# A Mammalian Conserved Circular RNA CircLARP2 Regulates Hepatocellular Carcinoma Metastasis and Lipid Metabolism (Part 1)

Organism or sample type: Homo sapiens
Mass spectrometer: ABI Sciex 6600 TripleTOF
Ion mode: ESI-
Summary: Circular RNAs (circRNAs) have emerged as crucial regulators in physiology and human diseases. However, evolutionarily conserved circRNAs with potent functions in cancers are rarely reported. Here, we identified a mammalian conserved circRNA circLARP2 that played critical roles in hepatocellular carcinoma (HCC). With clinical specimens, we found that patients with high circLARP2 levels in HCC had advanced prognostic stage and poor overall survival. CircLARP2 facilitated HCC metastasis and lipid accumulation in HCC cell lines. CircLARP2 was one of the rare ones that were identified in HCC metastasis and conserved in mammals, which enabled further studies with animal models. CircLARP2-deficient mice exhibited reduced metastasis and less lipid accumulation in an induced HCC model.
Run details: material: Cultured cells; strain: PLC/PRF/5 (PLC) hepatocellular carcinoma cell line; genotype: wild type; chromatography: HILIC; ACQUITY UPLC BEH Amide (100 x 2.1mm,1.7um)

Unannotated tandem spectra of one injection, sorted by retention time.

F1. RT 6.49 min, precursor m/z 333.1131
Big peaks [over 30%] | 171.002, 78.958
Mid-size peaks [5 to 30%] | 154.062, 155.061, 93.047, 152.996, 155.042, 156.055, 213.009, 110.036, 114.011, 120.010, 134.044, 136.052, 137.036, 176.041, 241.009, 255.029

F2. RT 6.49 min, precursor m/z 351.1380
Big peaks [over 30%] | 154.060
Mid-size peaks [5 to 30%] | 93.046, 59.014, 131.088, 110.064, 137.031, 155.057, 174.090, 223.029

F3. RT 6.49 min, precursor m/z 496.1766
Big peaks [over 30%] | 154.060
Small peaks [up to 5%] | 137.034, 179.057

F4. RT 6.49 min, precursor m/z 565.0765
Big peaks [over 30%] | 154.060
Mid-size peaks [5 to 30%] | 328.038, 134.047, 214.046, 137.036, 179.055, 388.031, 565.074
Small peaks [up to 5%] | 110.064, 119.031, 131.036, 135.049, 155.068, 221.076, 387.013

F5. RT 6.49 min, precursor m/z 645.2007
Big peaks [over 30%] | 408.159
Mid-size peaks [5 to 30%] | 154.067, 378.160, 134.042, 214.042, 328.045, 378.141, 408.184, 409.158, 586.044, 645.194

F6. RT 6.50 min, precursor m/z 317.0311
Big peaks [over 30%] | 134.050, 111.020, 78.958, 112.021, 211.002
Mid-size peaks [5 to 30%] | 41.998, 135.049, 212.008, 74.006, 96.968, 174.980, 158.933, 162.023, 59.012, 62.964, 107.038, 112.030, 138.995, 154.058, 158.920, 168.033, 169.038, 176.998, 192.993, 210.969

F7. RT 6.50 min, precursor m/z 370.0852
Big peaks [over 30%] | 154.064
Mid-size peaks [5 to 30%] | 137.031, 113.024, 176.046, 193.036
Small peaks [up to 5%] | 59.013, 101.024, 214.046, 71.017, 72.995, 85.030, 103.003, 131.033, 136.049, 89.021, 93.042, 108.058, 110.070, 114.049, 133.009, 134.047, 140.011, 176.058

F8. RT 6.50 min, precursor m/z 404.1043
Big peaks [over 30%] | 61.988
Mid-size peaks [5 to 30%] | 176.044, 154.062, 183.077, 101.032, 133.014, 71.013, 100.036, 103.006, 111.020, 113.026, 119.034, 131.032, 193.022, 193.044, 306.101, 317.126, 360.157

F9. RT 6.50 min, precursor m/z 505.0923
Big peaks [over 30%] | 134.049, 328.046
Mid-size peaks [5 to 30%] | 154.055, 61.989, 119.037, 155.040, 155.051, 183.061

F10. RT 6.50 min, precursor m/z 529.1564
Big peaks [over 30%] | 529.152
Mid-size peaks [5 to 30%] | 205.050, 247.063, 469.134
Small peaks [up to 5%] | 87.007, 89.023, 134.045, 176.039, 277.058, 277.075, 289.065, 307.080, 324.156, 346.055, 349.078, 351.977, 446.987, 511.286, 522.200

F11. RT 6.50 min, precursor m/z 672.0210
Big peaks [over 30%] | 672.022, 656.040
Mid-size peaks [5 to 30%] | 305.015, 111.017, 328.046, 375.074, 462.052, 522.065, 552.119, 552.139
Small peaks [up to 5%] | 111.023, 134.040, 192.995, 305.030, 328.020, 533.976, 536.964, 544.010, 629.025

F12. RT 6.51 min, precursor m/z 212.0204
Big peaks [over 30%] | 154.072, 93.046, 110.073, 137.036
Mid-size peaks [5 to 30%] | 78.958, 154.057

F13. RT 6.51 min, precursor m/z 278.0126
Big peaks [over 30%] | 113.026, 59.013, 154.062
Mid-size peaks [5 to 30%] | 72.996

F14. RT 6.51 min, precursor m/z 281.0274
Big peaks [over 30%] | 74.006, 154.062
Mid-size peaks [5 to 30%] | 86.025, 116.017, 162.024, 64.951, 71.991, 84.047, 116.026, 120.011, 59.011, 93.040, 123.015, 136.042, 137.034, 151.986, 176.046, 198.961

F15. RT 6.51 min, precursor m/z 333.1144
Big peaks [over 30%] | 171.003, 154.060, 78.959, 153.002, 156.069
Mid-size peaks [5 to 30%] | 155.058, 109.039, 155.068, 93.046, 156.053, 213.009, 94.045, 96.971, 137.027, 137.046, 138.979, 139.035, 152.982, 155.044, 177.051, 188.935, 213.026, 241.007, 315.037

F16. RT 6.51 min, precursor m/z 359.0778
Big peaks [over 30%] | 272.092, 173.102, 287.135
Mid-size peaks [5 to 30%] | 131.083, 154.060, 182.025, 329.156, 201.133, 211.074, 243.145, 285.162, 78.961, 144.114, 155.066, 186.133, 268.136, 42.000, 58.030, 64.954, 86.023, 97.039, 98.024, 119.050, 129.067, 140.013, 155.051, 156.072, 167.039, 170.997, 185.055, 188.098, 197.073, 230.119, 255.152, 299.137, 341.172

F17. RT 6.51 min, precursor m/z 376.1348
Big peaks [over 30%] | 155.042, 179.046, 272.085, 287.130, 329.156, 64.952, 96.009, 131.077, 154.058, 201.127, 256.089, 113.021, 125.022, 144.112, 153.062, 173.091, 173.106, 176.043, 180.064, 196.076, 201.145, 230.115, 238.060, 243.139, 268.134, 269.117, 271.078, 272.104, 285.160, 285.179, 312.131

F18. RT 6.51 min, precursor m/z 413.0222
Big peaks [over 30%] | 154.058, 134.047, 176.046, 214.050
Mid-size peaks [5 to 30%] | 179.048, 59.014, 127.049, 137.031, 151.051, 167.037, 195.052, 272.080, 331.107, 353.070

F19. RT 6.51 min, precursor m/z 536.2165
Big peaks [over 30%] | 351.132, 154.062, 359.160, 329.151
Mid-size peaks [5 to 30%] | 134.044, 180.062, 195.046, 311.084, 317.141, 344.124, 352.146, 360.170, 381.106, 492.172

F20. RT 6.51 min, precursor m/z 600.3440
Big peaks [over 30%] | 556.313, 600.349, 359.168, 154.057
Mid-size peaks [5 to 30%] | 314.183, 155.068, 321.996, 329.156, 351.134, 423.187, 525.242, 571.290

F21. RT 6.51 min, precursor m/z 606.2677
Big peaks [over 30%] | 606.261, 556.317, 576.255, 600.332
Mid-size peaks [5 to 30%] | 353.091, 384.981, 429.238, 556.297, 600.242

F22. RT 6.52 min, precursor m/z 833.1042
Big peaks [over 30%] | 678.028, 656.044, 606.261, 678.006
Mid-size peaks [5 to 30%] | 542.978, 606.296, 656.008, 657.052, 678.049, 773.111, 773.161

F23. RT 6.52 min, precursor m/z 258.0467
Big peaks [over 30%] | 176.041, 81.048, 73.026, 152.073
Mid-size peaks [5 to 30%] | 59.014, 71.011

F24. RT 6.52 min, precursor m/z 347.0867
Big peaks [over 30%] | 154.064
Mid-size peaks [5 to 30%] | 137.039
Small peaks [up to 5%] | 136.050, 93.046

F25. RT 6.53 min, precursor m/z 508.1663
Big peaks [over 30%] | 154.065, 331.101
Mid-size peaks [5 to 30%] | 346.071, 93.047, 155.064, 323.177, 331.032, 331.129, 346.039, 353.075, 371.122, 389.025, 479.200

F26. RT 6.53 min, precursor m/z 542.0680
Big peaks [over 30%] | 346.052, 542.062, 176.940, 328.038, 387.024, 422.161, 468.027
Mid-size peaks [5 to 30%] | 154.057, 195.009, 272.957, 274.985, 331.112, 387.038, 387.062

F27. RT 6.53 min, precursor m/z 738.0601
Big peaks [over 30%] | 656.047
Mid-size peaks [5 to 30%] | 678.031, 346.066, 656.097, 657.058, 678.067, 679.041, 154.064, 393.034, 542.058, 542.975, 595.017, 635.023, 635.044, 638.097, 679.019, 679.070, 686.351, 738.069

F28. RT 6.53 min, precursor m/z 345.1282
Big peaks [over 30%] | 154.058, 154.069, 229.165
Mid-size peaks [5 to 30%] | 85.029, 87.006, 137.034, 145.092, 145.099, 168.077, 169.071, 176.042, 315.154

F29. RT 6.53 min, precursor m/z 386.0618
Big peaks [over 30%] | 72.992, 154.064, 59.012, 103.000, 130.086, 134.044, 135.051, 145.094, 211.157, 255.139

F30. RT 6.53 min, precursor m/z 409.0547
Big peaks [over 30%] | 101.025, 154.069, 187.037, 193.030, 247.061, 59.012, 85.011, 100.039, 113.021, 157.060, 176.039, 188.080, 193.038, 214.048, 289.069, 319.073, 349.091

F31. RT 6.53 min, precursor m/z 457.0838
Big peaks [over 30%] | 190.072, 176.039, 269.126, 375.071, 142.048, 154.051, 212.052, 299.127, 375.100

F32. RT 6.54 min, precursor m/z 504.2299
Big peaks [over 30%] | 96.007, 134.044, 186.120, 299.078, 153.068, 154.058, 155.038, 161.053, 179.044, 283.139, 328.028, 349.107, 384.182, 486.196

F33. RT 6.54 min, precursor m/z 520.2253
Big peaks [over 30%] | 400.178, 520.227, 370.172
Mid-size peaks [5 to 30%] | 300.119, 253.080, 283.090, 287.137, 317.153, 365.048, 383.144, 430.190, 490.204, 502.204
Small peaks [up to 5%] | 125.066, 154.060, 155.050, 165.103, 173.100, 176.037, 180.064, 196.072, 251.146, 258.044, 265.080, 270.111, 287.123, 313.150, 338.172, 353.133, 353.159, 370.194, 382.171, 383.169, 401.177, 430.205, 472.213

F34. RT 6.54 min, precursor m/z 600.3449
Big peaks [over 30%] | 556.330, 600.342, 556.310, 520.220
Mid-size peaks [5 to 30%] | 400.187, 154.057, 300.117, 314.190, 370.167, 375.076, 401.180, 430.185, 525.277, 569.300

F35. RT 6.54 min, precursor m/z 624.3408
Big peaks [over 30%] | 624.350
Mid-size peaks [5 to 30%] | 556.316, 556.343, 580.302, 593.740, 600.338, 162.146, 447.141, 580.313, 600.366

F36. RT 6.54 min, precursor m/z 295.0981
Big peaks [over 30%] | 154.065
Mid-size peaks [5 to 30%] | 93.047, 137.037, 179.079, 107.052, 180.062, 71.032, 87.012, 88.040, 110.071, 115.002, 118.055, 136.047, 161.046, 162.053, 188.939
Small peaks [up to 5%] | 59.015, 61.987, 71.012, 81.043, 99.010, 145.055, 180.074

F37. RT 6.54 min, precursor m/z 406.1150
Big peaks [over 30%] | 61.990, 272.092, 131.089, 154.058, 173.098, 201.133, 243.147, 287.128, 287.140, 329.153
Mid-size peaks [5 to 30%] | 119.048, 130.063, 152.991, 182.017, 184.108, 225.139, 230.123

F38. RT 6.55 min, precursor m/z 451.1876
Big peaks [over 30%] | 154.062, 244.127, 274.140
Mid-size peaks [5 to 30%] | 145.092, 266.101, 266.115, 369.056, 61.987, 78.954, 93.047, 145.102, 176.041, 184.107, 214.042, 230.151, 275.036, 391.051

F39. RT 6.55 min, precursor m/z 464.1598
Big peaks [over 30%] | 274.137, 154.069, 176.042, 244.125, 337.973, 386.112, 434.142
Mid-size peaks [5 to 30%] | 128.032, 134.039, 155.045, 266.106, 312.136, 344.116, 347.122, 377.139, 404.115, 404.157, 416.117, 416.143, 446.140

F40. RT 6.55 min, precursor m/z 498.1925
Big peaks [over 30%] | 154.060
Mid-size peaks [5 to 30%] | 343.118
Small peaks [up to 5%] | 93.046, 119.034, 137.032, 155.056, 321.127, 469.198, 89.024, 101.026, 108.056, 110.067, 136.049, 155.042, 161.046, 176.035, 176.055, 344.121, 364.146, 376.067, 439.169, 469.176, 469.216
